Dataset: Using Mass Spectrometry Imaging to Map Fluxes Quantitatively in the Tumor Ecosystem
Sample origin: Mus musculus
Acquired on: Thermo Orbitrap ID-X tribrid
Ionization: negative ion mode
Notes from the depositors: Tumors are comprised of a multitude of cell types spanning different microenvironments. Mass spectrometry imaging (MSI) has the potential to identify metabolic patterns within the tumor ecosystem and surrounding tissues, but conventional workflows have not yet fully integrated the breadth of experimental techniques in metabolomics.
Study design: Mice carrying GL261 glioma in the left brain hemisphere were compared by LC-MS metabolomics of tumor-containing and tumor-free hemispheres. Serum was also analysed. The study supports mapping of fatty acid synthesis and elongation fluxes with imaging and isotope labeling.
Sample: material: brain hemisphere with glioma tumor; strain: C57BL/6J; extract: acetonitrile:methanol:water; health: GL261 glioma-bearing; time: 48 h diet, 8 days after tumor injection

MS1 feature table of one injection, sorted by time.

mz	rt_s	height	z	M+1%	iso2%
699.285	375	2.2e4	-	-	-
153.036	375	1.6e4	-	-	-
95.980	375	1.6e4	-	-	-
288.066	375	1.5e4	-	-	-
328.059	375	1.1e4	-	-	-
116.929	375	1.0e4	-	-	-
96.977	375	9.5e3	-	-	-
210.089	375	9.0e3	-	-	-
83.025	375	8.9e3	-	-	-
437.146	375	7.7e3	-	-	-
74.991	375	7.0e3	-	-	-
105.936	375	6.7e3	-	-	-
153.532	375	6.2e3	-	-	-
271.061	375	6.1e3	-	-	-
97.028	375	5.9e3	-	-	-
665.289	375	5.8e3	-	-	-
121.029	375	4.6e3	-	-	-
165.040	375	3.5e3	-	-	-
324.094	375	3.1e3	-	-	-
179.056	375	2.5e3	-	-	-
202.079	375	1.5e3	-	-	-
277.116	376	1.8e4	-	-	-
123.902	376	1.6e4	-	-	-
93.001	376	1.6e4	-	-	-
299.098	376	1.3e4	-	-	-
147.043	376	1.2e4	-	-	-
539.256	376	1.2e4	-	-	-
293.099	376	1.0e4	-	-	-
744.232	376	9.5e3	-	-	-
130.067	376	7.3e3	-	-	-
88.043	376	5.4e3	-	-	-
306.114	376	4.9e3	-	-	-
130.067	376	4.6e3	-	-	-
115.040	376	3.4e3	-	-	-
306.037	376	3.4e3	-	-	-
228.099	376	2.3e3	-	-	-
103.004	378	2.3e4	-	-	-
540.055	378	1.4e4	-	-	-
76.519	378	1.3e4	-	-	-
121.041	378	7.6e3	-	-	-
73.568	378	5.4e3	-	-	-
85.030	380	1.7e4	-	-	-
71.014	380	5.9e3	-	-	-
245.972	380	4.2e3	-	-	-
146.061	380	4.1e3	-	-	-
73.567	380	3.2e3	-	-	-
108.012	380	2.8e3	-	-	-
205.035	380	2.2e3	-	-	-
146.028	380	2.2e3	-	-	-
147.043	382	2.5e4	-	-	-
129.039	382	2.2e4	1	14	-
144.067	382	1.2e4	-	-	-
431.093	382	1.1e4	-	-	-
77.970	382	5.4e3	-	-	-
145.518	382	3.2e3	-	-	-
168.028	383	3.0e4	-	-	-
127.051	383	2.4e4	-	-	-
231.062	383	1.3e4	-	-	-
146.052	383	1.0e4	-	-	-
146.038	383	8.7e3	-	-	-
189.041	383	7.0e3	-	-	-
146.033	383	5.4e3	-	-	-
170.046	383	4.1e3	-	-	-
146.035	383	3.2e3	-	-	-
194.906	383	3.0e3	-	-	-
101.025	385	1.3e4	-	-	-
261.074	385	9.0e3	-	-	-
183.971	385	6.4e3	-	-	-
87.009	385	6.2e3	-	-	-
78.967	385	5.7e3	-	-	-
204.051	385	4.4e3	-	-	-
145.059	387	3.3e4	-	-	-
253.131	387	5.1e3	-	-	-
314.098	389	2.0e4	-	-	-
93.001	389	2.0e4	-	-	-
96.978	389	1.3e4	-	-	-
101.072	389	7.6e3	-	-	-
365.135	389	4.3e3	-	-	-
178.051	389	3.7e3	-	-	-
267.073	389	3.6e3	-	-	-
808.175	389	3.4e3	-	-	-
82.030	389	3.0e3	-	-	-
191.056	389	1.8e3	-	-	-
115.003	390	2.8e4	-	-	-
156.030	390	2.4e4	-	-	-
112.040	390	2.0e4	-	-	-
167.044	390	1.9e4	-	-	-
146.059	390	1.7e4	-	-	-
84.046	390	5.0e3	-	-	-
109.041	390	2.7e3	-	-	-
131.046	392	1.9e4	-	-	-
98.025	392	6.4e3	-	-	-
93.019	392	3.7e3	-	-	-
78.958	394	2.9e4	-	-	-
156.946	394	9.6e3	-	-	-
173.982	394	7.9e3	-	-	-
122.985	394	4.6e3	-	-	-
91.040	394	4.2e3	-	-	-
113.036	394	3.7e3	-	-	-
142.051	394	2.7e3	-	-	-
182.059	395	2.7e4	-	-	-
71.014	395	1.6e4	-	-	-
168.044	395	1.2e4	-	-	-
70.030	395	4.9e3	-	-	-
99.020	395	3.8e3	-	-	-
95.962	395	3.2e3	-	-	-
162.982	395	3.2e3	-	-	-
196.023	397	2.3e4	-	-	-
174.051	397	2.0e4	-	-	-
174.098	397	1.1e4	-	-	-
75.962	397	1.0e4	-	-	-
173.983	397	9.4e3	-	-	-
329.061	397	7.6e3	-	-	-
173.355	397	7.1e3	-	-	-
357.106	397	6.2e3	-	-	-
133.027	397	5.3e3	-	-	-
387.046	397	4.3e3	-	-	-
174.730	397	3.8e3	-	-	-
92.025	397	3.6e3	-	-	-
116.072	397	3.2e3	-	-	-
86.025	397	2.5e3	-	-	-
76.969	399	3.0e4	-	-	-
173.496	399	2.4e4	2	15	-
96.969	399	1.3e4	-	-	-
77.970	399	9.0e3	-	-	-
154.012	399	8.1e3	-	-	-
104.043	399	7.9e3	-	-	-
320.988	399	6.5e3	-	-	-
174.096	399	6.4e3	-	-	-
131.035	399	5.2e3	-	-	-
244.059	401	2.8e4	-	-	-
128.035	401	1.5e4	-	-	-
273.967	401	7.8e3	-	-	-
161.046	401	5.9e3	-	-	-
130.062	401	5.7e3	-	-	-
228.065	401	3.8e3	-	-	-
281.249	401	3.3e3	-	-	-
105.936	401	2.6e3	-	-	-
99.020	401	2.5e3	-	-	-
73.029	402	3.1e4	-	-	-
74.024	402	2.1e4	-	-	-
174.957	402	1.1e4	-	-	-
166.055	402	1.0e4	-	-	-
116.929	402	8.4e3	-	-	-
83.025	402	7.6e3	-	-	-
383.051	402	5.0e3	2	54	-
205.960	402	4.4e3	-	-	-
93.009	402	2.3e3	-	-	-
346.056	404	2.7e4	1	12	-
766.112	404	2.6e4	1	24	-
104.035	404	2.5e4	-	-	-
177.040	404	1.5e4	-	-	-
166.029	404	4.4e3	-	-	-
557.082	404	2.9e3	-	-	-
343.020	406	2.5e4	-	-	-
99.009	406	2.2e4	-	-	-
495.043	406	1.5e4	-	-	-
304.044	406	1.2e4	-	-	-
254.698	406	1.0e4	-	-	-
212.963	406	7.7e3	-	-	-
134.047	406	7.0e3	-	-	-
498.080	406	6.0e3	-	-	-
123.902	406	5.9e3	-	-	-
248.984	406	5.5e3	-	-	-
270.932	406	4.0e3	-	-	-
172.958	406	3.9e3	-	-	-
105.936	406	3.8e3	-	-	-
80.975	406	3.8e3	-	-	-
237.125	406	3.2e3	-	-	-
189.041	406	2.8e3	-	-	-
79.957	406	2.3e3	-	-	-
245.063	406	2.2e3	-	-	-
117.025	406	1.6e3	-	-	-
386.063	408	2.2e4	-	-	-
163.024	408	1.0e4	-	-	-
300.049	408	8.9e3	-	-	-
152.996	408	6.8e3	-	-	-
105.039	408	5.5e3	-	-	-
230.023	408	4.6e3	-	-	-
382.100	408	3.6e3	-	-	-
135.030	408	3.5e3	-	-	-
397.114	408	3.4e3	-	-	-
191.020	408	2.7e3	-	-	-
111.020	408	2.7e3	-	-	-
113.024	408	2.5e3	-	-	-
115.040	408	2.1e3	-	-	-
107.934	408	1.9e3	-	-	-
144.975	408	1.9e3	-	-	-
219.051	408	1.7e3	-	-	-
84.009	408	1.5e3	-	-	-
233.030	408	1.5e3	-	-	-
323.023	409	2.2e4	-	-	-
101.024	409	1.7e4	-	-	-
128.035	409	1.5e4	-	-	-
112.986	409	1.3e4	-	-	-
538.087	409	1.1e4	-	-	-
194.906	409	7.7e3	-	-	-
323.020	409	7.5e3	-	-	-
140.012	409	7.4e3	-	-	-
175.025	409	6.5e3	-	-	-
118.918	409	4.1e3	-	-	-
116.047	409	3.8e3	-	-	-
451.088	409	3.8e3	-	-	-
215.046	409	3.7e3	-	-	-
401.026	409	3.3e3	-	-	-
341.074	409	3.0e3	-	-	-
205.035	409	3.0e3	-	-	-
401.007	409	2.9e3	-	-	-
134.017	411	2.5e4	-	-	-
93.001	411	2.1e4	-	-	-
274.105	411	2.1e4	-	-	-
112.052	411	2.1e4	-	-	-
211.001	411	1.6e4	-	-	-
116.928	411	1.4e4	-	-	-
95.980	411	1.4e4	-	-	-
96.977	411	1.1e4	-	-	-
75.009	411	1.1e4	-	-	-
236.031	411	1.0e4	-	-	-
207.051	411	1.0e4	-	-	-
75.962	411	8.6e3	-	-	-
444.067	411	8.4e3	-	-	-
166.015	411	6.1e3	-	-	-
173.009	411	5.3e3	-	-	-
77.970	411	5.1e3	-	-	-
251.004	411	4.5e3	-	-	-
100.986	411	4.2e3	-	-	-
235.046	411	3.9e3	-	-	-
493.028	411	3.7e3	-	-	-
270.968	411	3.0e3	-	-	-
125.900	411	2.7e3	-	-	-
250.093	411	2.1e3	-	-	-
188.056	411	1.7e3	-	-	-
487.102	413	3.2e4	1	16	-
428.028	413	9.8e3	-	-	-
253.050	413	9.2e3	-	-	-
85.030	413	8.7e3	-	-	-
172.958	413	5.1e3	-	-	-
384.048	413	4.7e3	-	-	-
317.028	413	4.2e3	-	-	-
307.115	413	3.8e3	-	-	-
93.019	413	3.6e3	-	-	-
328.981	413	3.1e3	-	-	-
344.039	413	2.6e3	-	-	-
130.062	413	2.5e3	-	-	-
268.916	413	1.8e3	-	-	-
72.993	413	1.7e3	-	-	-
145.013	415	1.1e4	-	-	-
96.969	415	9.1e3	-	-	-
487.098	415	8.0e3	1	51	-
338.988	415	6.0e3	-	-	-
133.008	415	6.0e3	-	-	-
428.026	415	5.9e3	-	-	-
278.529	417	1.1e4	2	17	-
174.088	417	1.0e4	-	-	-
156.946	417	1.0e4	-	-	-
303.013	417	8.5e3	-	-	-
258.039	417	5.7e3	-	-	-
154.947	417	5.4e3	-	-	-
429.060	417	4.7e3	-	-	-
281.051	417	2.1e3	-	-	-
117.929	417	2.0e3	-	-	-
171.041	417	1.8e3	-	-	-
129.056	417	1.5e3	-	-	-
559.064	418	2.2e4	1	30	-
131.083	418	6.7e3	-	-	-
154.996	418	6.0e3	-	-	-
580.048	418	5.6e3	-	-	-
232.940	418	5.1e3	-	-	-
259.023	418	4.4e3	-	-	-
161.045	418	2.7e3	-	-	-
121.029	418	2.6e3	-	-	-
90.971	418	2.2e3	-	-	-
267.036	420	2.8e4	1	8	-
101.024	420	2.3e4	1	5	-
128.035	420	1.5e4	-	-	-
193.035	420	1.4e4	-	-	-
166.054	420	1.2e4	-	-	-
628.058	420	8.9e3	-	-	-
239.034	420	7.2e3	-	-	-
99.926	420	4.6e3	-	-	-
256.236	420	4.3e3	-	-	-
293.176	420	3.8e3	-	-	-
93.019	420	3.2e3	-	-	-
257.115	420	3.0e3	-	-	-
161.009	420	2.8e3	-	-	-
133.024	420	2.4e3	-	-	-
133.003	420	1.6e3	-	-	-
302.534	422	3.3e4	-	-	-
174.957	422	1.2e4	-	-	-
174.947	422	9.0e3	-	-	-
173.016	422	8.8e3	-	-	-
243.028	422	8.6e3	-	-	-
613.138	422	7.2e3	1	33	-
196.894	422	6.1e3	-	-	-
334.126	422	5.6e3	-	-	-
118.918	422	5.3e3	-	-	-
83.025	422	5.3e3	-	-	-
303.035	422	4.8e3	-	-	-
233.078	422	4.0e3	-	-	-
98.025	422	3.3e3	-	-	-
270.812	422	2.6e3	-	-	-
210.029	422	2.3e3	-	-	-
87.003	422	2.3e3	-	-	-
607.073	424	1.7e4	1	54	-
67.342	424	8.8e3	-	-	-
158.924	424	8.2e3	-	-	-
67.342	424	5.0e3	-	-	-
194.940	424	3.2e3	-	-	-
267.074	424	1.9e3	-	-	-
445.018	426	2.6e4	1	10	-
122.907	426	4.7e3	-	-	-
542.998	426	3.6e3	-	-	-
337.091	426	2.7e3	-	-	-
176.933	428	3.1e4	-	-	-
294.928	428	3.5e3	-	-	-
488.874	428	2.8e3	-	-	-
78.941	428	2.8e3	-	-	-
281.031	428	2.5e3	-	-	-
631.026	428	1.6e3	-	-	-
390.901	429	1.8e4	-	-	-
512.826	429	1.4e4	-	-	-
531.923	429	1.3e4	-	-	-
433.945	429	8.7e3	-	-	-
610.803	429	8.2e3	-	-	-
629.900	429	7.6e3	-	-	-
414.848	429	6.9e3	-	-	-
531.916	429	6.8e3	-	-	-
512.819	429	5.7e3	-	-	-
672.943	429	5.6e3	-	-	-
412.884	429	3.9e3	-	-	-
574.965	429	3.3e3	-	-	-
96.962	429	2.6e3	-	-	-
78.749	429	1.8e3	-	-	-
770.922	429	1.7e3	-	-	-
96.965	429	1.6e3	-	-	-
219.978	431	9.9e3	-	-	-
335.967	431	7.4e3	-	-	-
78.963	431	5.2e3	-	-	-
335.964	431	5.1e3	-	-	-
194.941	431	5.1e3	-	-	-
78.964	431	4.5e3	-	-	-
197.895	431	4.3e3	-	-	-
488.880	431	4.3e3	-	-	-
122.907	431	4.2e3	-	-	-
78.962	431	4.1e3	-	-	-
130.998	431	3.9e3	-	-	-
610.794	431	3.8e3	-	-	-
78.955	431	3.5e3	-	-	-
629.890	431	2.8e3	-	-	-
78.942	431	2.8e3	-	-	-
178.940	431	2.6e3	-	-	-
176.931	431	2.3e3	-	-	-
78.966	431	2.3e3	-	-	-
78.952	431	2.0e3	-	-	-
346.057	433	2.0e4	1	18	-
115.003	433	1.2e4	-	-	-
621.979	433	1.1e4	1	18	-
156.946	433	1.0e4	-	-	-
292.916	433	7.8e3	-	-	-
621.970	433	6.4e3	-	-	-
665.022	433	4.5e3	-	-	-
118.952	433	4.4e3	-	-	-
281.032	433	3.1e3	-	-	-
414.844	433	3.1e3	-	-	-
140.008	433	2.6e3	-	-	-
96.946	433	1.7e3	-	-	-
420.023	435	5.4e3	-	-	-
326.989	435	4.6e3	-	-	-
524.999	435	4.3e3	-	-	-
74.991	435	3.7e3	-	-	-
78.976	435	1.6e3	-	-	-
322.045	437	2.0e4	1	7	-
229.012	437	1.6e4	-	-	-
555.868	437	3.5e3	-	-	-
333.060	438	2.9e4	1	11	-
174.947	438	2.3e4	-	-	-
133.010	438	1.8e4	-	-	-
334.881	438	1.8e4	-	-	-
87.009	438	1.2e4	-	-	-
197.895	438	8.4e3	-	-	-
314.906	438	5.3e3	-	-	-
238.977	438	4.5e3	-	-	-
196.892	438	4.0e3	-	-	-
124.007	438	2.3e3	-	-	-
91.021	440	1.8e4	-	-	-
76.969	440	1.4e4	-	-	-
274.026	440	7.9e3	-	-	-
96.960	440	7.0e3	-	-	-
133.025	440	3.9e3	-	-	-
223.046	440	3.7e3	-	-	-
133.003	440	3.1e3	-	-	-
133.004	440	2.0e3	-	-	-
133.027	440	1.5e3	-	-	-
163.025	442	3.2e4	-	-	-
275.022	442	3.2e4	1	10	23
156.946	442	2.8e4	-	-	-
179.052	442	2.3e4	-	-	-
320.068	442	2.3e4	-	-	-
87.009	442	2.3e4	-	-	-
71.014	442	2.1e4	-	-	-
